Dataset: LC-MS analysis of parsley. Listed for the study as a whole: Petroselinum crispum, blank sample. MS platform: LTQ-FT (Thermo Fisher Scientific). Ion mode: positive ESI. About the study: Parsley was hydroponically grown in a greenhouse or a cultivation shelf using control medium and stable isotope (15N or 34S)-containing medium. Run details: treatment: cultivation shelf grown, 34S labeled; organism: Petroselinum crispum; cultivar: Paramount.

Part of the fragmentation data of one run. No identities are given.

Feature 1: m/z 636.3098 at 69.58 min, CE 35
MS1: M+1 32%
strong (>30%): 361.1923 507.2686
medium (5-30%): 191.1807 211.0416 297.1990 315.0870 326.3985 362.2692 387.1860 404.2090 490.2982 508.3707 561.3348 562.4428
weak (<5%): 212.0921 225.1321 237.1646 240.1488 265.1610 305.2932 316.3354 327.3604 388.3421 405.3320 415.1937 491.4064 618.4890 619.3478

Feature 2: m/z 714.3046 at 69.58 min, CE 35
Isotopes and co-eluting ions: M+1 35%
strong (>30%): 405.2795 696.2794
medium (5-30%): 238.1270 256.1072 274.0753 406.3259 423.2052 630.2947 660.3292 678.2300 697.3082
weak (<5%): 631.2842

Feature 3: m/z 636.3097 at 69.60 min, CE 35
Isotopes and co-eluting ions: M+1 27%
strong (>30%): 315.1735 361.3060 507.2578
medium (5-30%): 210.9772 237.1621 240.1577 297.1097 387.2363 404.2890 490.4026 506.5242 561.5250
weak (<5%): 191.2404 209.0724 212.0118 222.9878 225.0983 250.9828 265.1506 279.2614 325.3336 327.3336 328.3622 343.3717 415.4000 488.2462 560.9196 618.4732

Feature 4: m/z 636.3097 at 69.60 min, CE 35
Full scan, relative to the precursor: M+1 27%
strong (>30%): 361.1948 507.2896
medium (5-30%): 191.1856 211.1319 237.2075 240.0336 297.0616 315.1672 326.2946 362.3193 387.2966 404.2074 415.2952 490.3509 508.3947 561.3831
weak (<5%): 212.0632 251.1208 316.2158 325.2739 327.3680 328.3118 369.2697 388.2296 405.2987 491.4941 618.4952 619.4770

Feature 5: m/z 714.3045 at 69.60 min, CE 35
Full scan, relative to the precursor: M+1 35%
strong (>30%): 405.3100 630.2673 696.3157
medium (5-30%): 238.1219 256.1187 274.1343 423.1375 660.3666 678.4421 695.6709
weak (<5%): 677.7577

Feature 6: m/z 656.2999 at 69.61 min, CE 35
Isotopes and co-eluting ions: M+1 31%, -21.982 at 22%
strong (>30%): 405.2589
weak (<5%): 216.0881 234.2025 423.2117

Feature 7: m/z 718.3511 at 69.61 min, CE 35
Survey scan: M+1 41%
strong (>30%): 571.3880 589.3576 700.3019
medium (5-30%): 409.2635 443.3085 643.6129
weak (<5%): 375.4317 391.3256 425.4092 486.4360 553.5295 580.1409 625.5660 642.9343 682.7166 701.4523

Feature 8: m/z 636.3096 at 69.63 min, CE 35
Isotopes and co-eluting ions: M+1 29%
strong (>30%): 315.2091 361.2980 507.4807
medium (5-30%): 191.1170 211.0222 237.0477 240.1080 251.1720 297.1233 325.3465 326.2374 327.3671 387.2911 404.3051 488.1931 489.7430 490.4397 506.8492 561.4721
weak (<5%): 212.0954 223.1440 279.1965 305.1536 328.3369 369.3094 415.3458 618.4031 619.4120

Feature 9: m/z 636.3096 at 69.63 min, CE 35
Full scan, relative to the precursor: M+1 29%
strong (>30%): 361.2280 507.2938
medium (5-30%): 211.0922 237.1425 240.1556 297.1095 315.1527 362.3000 387.1575 404.2586 415.2527 490.3890 508.2766 561.3875
weak (<5%): 191.2036 212.1350 251.0780 265.1232 305.1842 325.3857 326.3414 327.3088 328.2185 388.2820 405.2282 562.4105 618.5186 619.4361

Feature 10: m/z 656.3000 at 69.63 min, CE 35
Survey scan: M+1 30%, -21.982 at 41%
strong (>30%): 405.2673
weak (<5%): 216.0179 234.1145 423.1070

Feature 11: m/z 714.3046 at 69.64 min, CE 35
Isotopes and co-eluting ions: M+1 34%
strong (>30%): 405.2955 696.3084
medium (5-30%): 238.1788 274.0745 423.2559 629.8405 630.4861 660.4189 678.2330 695.6430
weak (<5%): 256.1875 422.1945 552.2794

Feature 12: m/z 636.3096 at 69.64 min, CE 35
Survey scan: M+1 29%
strong (>30%): 361.1944 362.2166 508.3201
medium (5-30%): 211.0594 212.0667 297.1028 315.1624 316.1485 363.1607 387.3022 388.2895 404.4421 405.2477 491.3753 507.3075 509.3666 562.4789
weak (<5%): 191.2299 192.2443 238.1708 240.0401 241.1724 298.1321 326.3087 327.3380 416.3928 490.3384 619.4001

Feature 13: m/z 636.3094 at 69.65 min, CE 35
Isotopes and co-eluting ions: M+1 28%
strong (>30%): 361.1940 507.2680
medium (5-30%): 191.2246 211.0319 237.1428 240.0427 297.1393 315.1439 326.3100 387.3345 404.2147 488.3428 490.4130 561.4304 618.4865
weak (<5%): 197.1746 209.0406 212.1114 223.1306 251.2155 265.1737 305.1873 325.2526 327.2675 328.4077 343.2668 415.3851 489.3967

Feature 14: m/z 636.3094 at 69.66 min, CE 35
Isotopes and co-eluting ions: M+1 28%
strong (>30%): 361.2333 507.3230
medium (5-30%): 191.1488 211.0925 240.1215 265.2114 297.2183 315.1633 362.2533 387.2988 404.2101 490.3972 508.4024 561.3914
weak (<5%): 212.1422 223.0437 237.0303 251.0411 316.2211 326.3642 327.2972 388.4133 405.2316 415.4139 491.3440 562.5486 618.4732 619.3112

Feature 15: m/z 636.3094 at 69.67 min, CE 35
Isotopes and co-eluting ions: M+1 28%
strong (>30%): 361.3816 362.2346 508.3174
medium (5-30%): 211.0084 212.0644 240.1738 297.1512 315.1877 316.1369 326.2075 327.3275 387.2589 388.3053 404.2912 405.3423 490.2173 491.3105 507.3420 509.3707 562.4151 619.4441
weak (<5%): 191.2360 265.1459 298.2228 328.2728 363.3599 561.7916 620.4807

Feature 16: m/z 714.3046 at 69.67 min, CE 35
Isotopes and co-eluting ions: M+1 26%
strong (>30%): 405.3189 696.2482
medium (5-30%): 238.1300 274.1717 423.2894 630.2338 660.3865 678.3176
weak (<5%): 256.1237

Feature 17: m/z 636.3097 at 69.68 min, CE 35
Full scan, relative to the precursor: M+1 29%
strong (>30%): 361.2974 507.2136
medium (5-30%): 211.0604 237.0831 239.8631 297.1132 315.2170 325.4028 387.4399 404.3103 490.3940 561.3959
weak (<5%): 191.0558 195.0597 212.1317 225.1120 251.1255 265.1765 279.1374 305.2303 326.2866 327.3730 328.3794 386.8250 415.2998 488.4614 489.4124 618.3430

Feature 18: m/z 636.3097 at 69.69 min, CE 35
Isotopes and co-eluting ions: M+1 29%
strong (>30%): 361.1812 507.2896
medium (5-30%): 211.0231 240.1763 297.1593 315.2098 362.3450 387.2225 404.2349 490.3244 508.3439 561.4319
weak (<5%): 209.0158 212.1161 225.0938 237.1511 251.0013 265.2037 326.2632 327.2753 328.2704 388.3784 405.3442 415.3911 489.4895 491.4376 562.4502 618.4044

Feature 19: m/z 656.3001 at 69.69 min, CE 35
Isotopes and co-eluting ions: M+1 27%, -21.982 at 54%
strong (>30%): 405.2531
weak (<5%): 234.1626 423.1198

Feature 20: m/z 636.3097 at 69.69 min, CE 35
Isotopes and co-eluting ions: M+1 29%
strong (>30%): 361.2380 362.2582 507.5444 508.3495
medium (5-30%): 211.1266 212.1179 240.0539 297.2157 315.1443 316.1561 363.1397 387.3279 388.3366 404.4185 405.2903 490.2573 491.2786 509.3029 562.3937
weak (<5%): 191.1328 237.1490 241.1120 298.2034 326.3800 327.3360 328.3103 563.3923 619.4639

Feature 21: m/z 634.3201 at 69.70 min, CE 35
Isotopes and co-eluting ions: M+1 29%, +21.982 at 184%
strong (>30%): 297.1388 359.3489 384.2822 402.2454 487.2592 505.3870
medium (5-30%): 206.1239 209.1082 238.1125 295.2110 309.1262 313.1395 325.2374 326.3018 328.3660 351.1555 358.2216 385.3263 386.3868 431.3578 488.3164 559.3878 616.4531
weak (<5%): 191.2194 235.1109 323.1069 327.3585 413.3840

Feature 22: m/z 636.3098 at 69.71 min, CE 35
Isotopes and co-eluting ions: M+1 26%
strong (>30%): 361.2706 507.2192
medium (5-30%): 211.0232 237.0827 240.1525 297.0900 315.1025 326.3193 387.3477 404.1667 415.2968 490.3603 561.4949
weak (<5%): 191.1985 195.0445 197.0334 212.1003 225.1073 251.1516 265.1209 279.1937 305.2478 325.2173 327.2797 328.3867 488.4387 489.4062 618.4721

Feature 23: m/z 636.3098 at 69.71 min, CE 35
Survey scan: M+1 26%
strong (>30%): 361.2139 507.2857
medium (5-30%): 191.2076 211.1379 240.1501 297.0984 315.1184 362.2909 387.1946 404.2535 490.2154 508.3278 561.3770
weak (<5%): 212.0018 237.0981 265.1377 316.1964 325.2750 326.3749 327.3079 328.2647 388.3157 405.3472 415.1934 491.3075 562.4709 618.4773 619.5253

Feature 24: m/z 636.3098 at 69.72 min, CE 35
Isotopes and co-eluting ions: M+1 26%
strong (>30%): 361.2477 362.1912 507.4216 508.3412
medium (5-30%): 210.9677 212.1261 241.0771 297.1163 298.1775 315.1494 316.1813 326.2913 327.3534 328.4075 363.3640 387.3634 388.3024 404.2711 405.2473 491.3633 509.3634 562.3311
weak (<5%): 192.2022 240.0274 416.2525 490.4285 619.5031 620.3944

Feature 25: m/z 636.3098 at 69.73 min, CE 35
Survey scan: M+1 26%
strong (>30%): 361.1819 507.3162
medium (5-30%): 191.1944 211.0789 237.0743 240.0526 297.1235 315.1537 386.7349 387.4602 404.2695 415.3409 490.4211 506.4094 561.3867 618.4627
weak (<5%): 209.0639 212.0895 225.1058 251.1112 279.0316 305.1232 325.3340 326.3195 327.2618 328.3485 359.4119 488.2623

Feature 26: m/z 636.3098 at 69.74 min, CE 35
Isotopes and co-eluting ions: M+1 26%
strong (>30%): 361.2156 507.2902
medium (5-30%): 191.2360 211.0852 237.0731 240.1309 297.2297 315.2283 362.3146 387.2543 404.2249 490.3353 508.3852 561.3303
weak (<5%): 212.0861 225.1927 251.1355 265.1874 325.2537 326.2935 327.2985 388.3985 405.2607 415.2320 491.4270 562.4343 618.3923 619.4078

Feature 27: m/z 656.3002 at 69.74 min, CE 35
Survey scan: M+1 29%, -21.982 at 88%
strong (>30%): 405.2655
weak (<5%): 216.0898 234.0816 423.2183

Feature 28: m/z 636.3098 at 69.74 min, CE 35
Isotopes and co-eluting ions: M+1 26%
strong (>30%): 361.2142 362.2155 508.2772
medium (5-30%): 211.1210 212.0961 236.9608 240.0852 297.1497 315.1422 316.0649 326.3990 327.3539 363.1835 387.3859 388.2968 404.2209 405.2565 490.2966 491.3619 507.3320 509.2987 562.4003
weak (<5%): 241.2002 298.1691 328.3071 329.2307 492.3733 619.4995

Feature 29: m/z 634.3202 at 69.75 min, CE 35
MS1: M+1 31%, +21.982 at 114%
strong (>30%): 297.0948 359.2552 384.3162 402.1854 487.2192 505.3656 559.3730
medium (5-30%): 191.1465 206.1028 209.1799 235.0669 238.1189 295.0434 309.1381 313.2368 326.4034 328.3244 358.3248 385.2861 386.3738 413.3047 419.3323 488.3751 616.4843
weak (<5%): 222.9725 350.2593 431.0674 504.7521

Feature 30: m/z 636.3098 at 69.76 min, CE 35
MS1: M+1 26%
strong (>30%): 361.2076 507.2386
medium (5-30%): 211.0041 297.2066 315.1746 387.3716 404.2097 415.3364 490.4154 561.4016
weak (<5%): 191.2365 197.1504 212.0657 223.0839 225.2205 237.1242 240.1844 251.1373 265.2409 279.1558 325.3428 326.3472 327.2560 328.3490 383.3574 488.2933 489.4902 618.3763

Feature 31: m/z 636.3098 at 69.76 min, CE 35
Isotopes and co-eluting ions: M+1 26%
strong (>30%): 361.2181 507.2928
medium (5-30%): 210.9794 240.0010 297.0884 315.0694 362.3096 387.3383 404.2686 490.3705 508.3573 561.3109
weak (<5%): 191.0842 197.1840 212.0743 225.0827 237.0840 251.0560 325.2813 326.2471 328.2950 383.3405 388.3412 405.3760 415.3301 491.4877 562.4620 619.4086

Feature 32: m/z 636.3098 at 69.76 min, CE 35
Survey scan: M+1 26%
strong (>30%): 361.2495 362.2462 508.3348
medium (5-30%): 211.0488 212.1193 297.1022 315.0992 316.1454 387.2479 388.2778 404.2642 405.2039 490.3119 491.3040 507.4048 509.3128 562.3439 619.4006
weak (<5%): 236.9709 240.0701 241.1239 298.2405 326.2280 328.3036 363.2142 406.3107 563.4393 620.4838

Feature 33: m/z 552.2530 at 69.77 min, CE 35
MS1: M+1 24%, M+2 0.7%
strong (>30%): 405.2974
medium (5-30%): 423.1328 477.2948

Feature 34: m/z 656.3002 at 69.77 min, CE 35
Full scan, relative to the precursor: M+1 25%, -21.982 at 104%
strong (>30%): 405.2426
weak (<5%): 216.0982 234.0898 423.2324

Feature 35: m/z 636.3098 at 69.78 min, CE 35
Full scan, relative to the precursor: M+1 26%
strong (>30%): 315.2125 361.2015 507.3627
medium (5-30%): 191.1642 211.0692 225.1397 237.0672 239.9984 297.1920 326.2511 387.2098 404.3506 415.2324 490.4521 506.7387 561.3983
weak (<5%): 197.1264 209.0684 212.0406 223.1598 251.2059 265.1887 279.1916 305.1868 325.3225 488.2742 489.3513 618.4075

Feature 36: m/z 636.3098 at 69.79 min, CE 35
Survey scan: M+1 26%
strong (>30%): 361.2050 507.3062
medium (5-30%): 211.0012 237.0968 240.2240 297.1933 315.1846 325.2824 326.4013 362.3165 387.3963 404.2242 490.4096 508.2825 561.3542
weak (<5%): 212.0410 225.2255 251.1000 316.1857 327.3549 328.2284 383.3834 388.3304 405.2800 415.3668 562.4374 618.4063 619.4833

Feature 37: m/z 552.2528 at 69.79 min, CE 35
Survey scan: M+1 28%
strong (>30%): 405.2783
medium (5-30%): 423.3145 477.2310
weak (<5%): 422.6688

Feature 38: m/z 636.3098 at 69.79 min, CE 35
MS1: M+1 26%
strong (>30%): 361.2267 362.2519 507.5228 508.3596
medium (5-30%): 211.1194 212.0639 240.1582 297.1664 298.3420 315.1905 316.1441 326.3778 327.3503 363.3452 387.2222 388.3914 404.1890 405.2632 490.2354 491.4175 509.2712 562.2461 619.4487
weak (<5%): 191.1778 241.1760 328.2258 492.4617 620.4374

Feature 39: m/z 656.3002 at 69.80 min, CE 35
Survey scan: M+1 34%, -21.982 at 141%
strong (>30%): 405.2916
weak (<5%): 216.0578 423.0251

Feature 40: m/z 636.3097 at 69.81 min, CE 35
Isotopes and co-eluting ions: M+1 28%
strong (>30%): 315.1631 361.3347 507.2830
medium (5-30%): 191.2018 211.0135 240.0559 297.1062 326.2898 328.3843 360.7145 387.3066 404.2195 415.3470 488.1901 490.4160 506.5127 561.4669
weak (<5%): 212.0820 225.1609 237.0729 251.1821 265.0803 279.2015 305.2615 325.2009 327.3345 386.3455 618.4235

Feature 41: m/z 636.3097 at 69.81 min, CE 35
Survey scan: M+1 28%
strong (>30%): 361.2346 507.2698
medium (5-30%): 191.2415 211.0726 237.1935 240.1122 297.1275 315.2218 326.3338 362.2339 387.3472 404.1492 405.2642 489.5381 490.3357 508.3192 561.3625
weak (<5%): 197.0465 212.1001 225.1698 251.1370 305.2503 316.1166 327.2575 369.1343 415.2224 562.3292 618.5172

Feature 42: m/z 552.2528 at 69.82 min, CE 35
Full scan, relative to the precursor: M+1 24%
strong (>30%): 405.3075 406.3231
medium (5-30%): 423.2271 477.2823
weak (<5%): 180.9993 424.2304 478.3601

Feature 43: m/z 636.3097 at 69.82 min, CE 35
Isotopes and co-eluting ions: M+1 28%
strong (>30%): 362.2666 508.3246
medium (5-30%): 210.9940 212.0189 239.9676 297.0754 315.1538 316.1295 326.2177 327.2290 361.3812 363.2895 387.2546 388.2862 404.1446 405.2281 491.3491 507.4304 509.3431 562.4258
weak (<5%): 191.2121 298.2795 328.2923 416.4298 490.4580 561.3996 619.5106 620.6232

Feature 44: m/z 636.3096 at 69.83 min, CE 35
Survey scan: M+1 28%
strong (>30%): 361.1755 507.1884
medium (5-30%): 191.1049 211.0114 240.0676 297.1848 315.1945 387.1760 404.2202 490.2778 561.4407
weak (<5%): 195.0700 197.0851 212.0965 223.0479 225.0903 237.0673 251.1687 265.2068 325.3563 326.2912 327.3542 369.2160 385.3228 415.2644 488.3135 489.3936 618.4129

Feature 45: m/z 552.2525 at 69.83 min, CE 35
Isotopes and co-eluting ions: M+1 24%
strong (>30%): 405.2781
medium (5-30%): 423.3245 477.2774

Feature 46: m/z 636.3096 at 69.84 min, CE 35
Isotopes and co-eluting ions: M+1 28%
strong (>30%): 361.2116 507.3036
medium (5-30%): 211.0491 240.1563 297.1431 315.1053 326.3539 362.2250 387.3174 404.1849 405.3219 415.3298 490.3409 508.3495 561.3510
weak (<5%): 191.2302 197.1319 212.1317 225.1483 237.1203 251.0690 325.3655 328.3005 388.3812 491.2714 562.4172 618.3845 619.5030

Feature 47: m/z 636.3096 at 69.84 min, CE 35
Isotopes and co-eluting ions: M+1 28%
strong (>30%): 361.1992 362.2410 508.3277
medium (5-30%): 211.0934 212.1413 240.0451 297.1993 315.1185 316.1779 326.2735 363.3221 387.2996 388.2969 404.2057 405.2689 490.4573 491.4491 507.3042 509.3212 562.3609 619.4988
weak (<5%): 191.2250 208.9878 237.1153 298.1678 327.2557 561.6544 620.4435

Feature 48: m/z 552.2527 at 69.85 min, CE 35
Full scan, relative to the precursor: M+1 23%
strong (>30%): 405.3026
medium (5-30%): 423.2546 477.3141

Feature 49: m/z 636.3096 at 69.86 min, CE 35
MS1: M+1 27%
strong (>30%): 361.1757 507.2896
medium (5-30%): 211.0481 237.0663 240.2188 297.1620 315.1948 326.3195 387.3473 404.3994 490.3374 561.4775 618.3801
weak (<5%): 191.2414 197.0413 209.0443 223.1437 225.1415 251.1064 279.2487 305.2508 325.3427 328.3379 369.1896 386.6935 415.1644 488.1393 560.8061

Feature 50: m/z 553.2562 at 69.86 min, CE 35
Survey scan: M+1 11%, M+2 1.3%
strong (>30%): 405.3120 406.3031
medium (5-30%): 423.1636 477.3010
weak (<5%): 424.2557 478.2847

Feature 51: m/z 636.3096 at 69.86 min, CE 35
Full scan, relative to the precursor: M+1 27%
strong (>30%): 361.2209 507.3040
medium (5-30%): 211.0361 212.1388 297.1880 315.1639 326.3204 362.2116 387.3102 404.1949 490.3796 508.3320 561.3530 562.4832
weak (<5%): 191.1250 237.0675 240.1679 251.2304 265.1689 316.1748 325.3007 327.2963 388.3624 405.3382 415.3082 489.5639 618.5038 619.4492
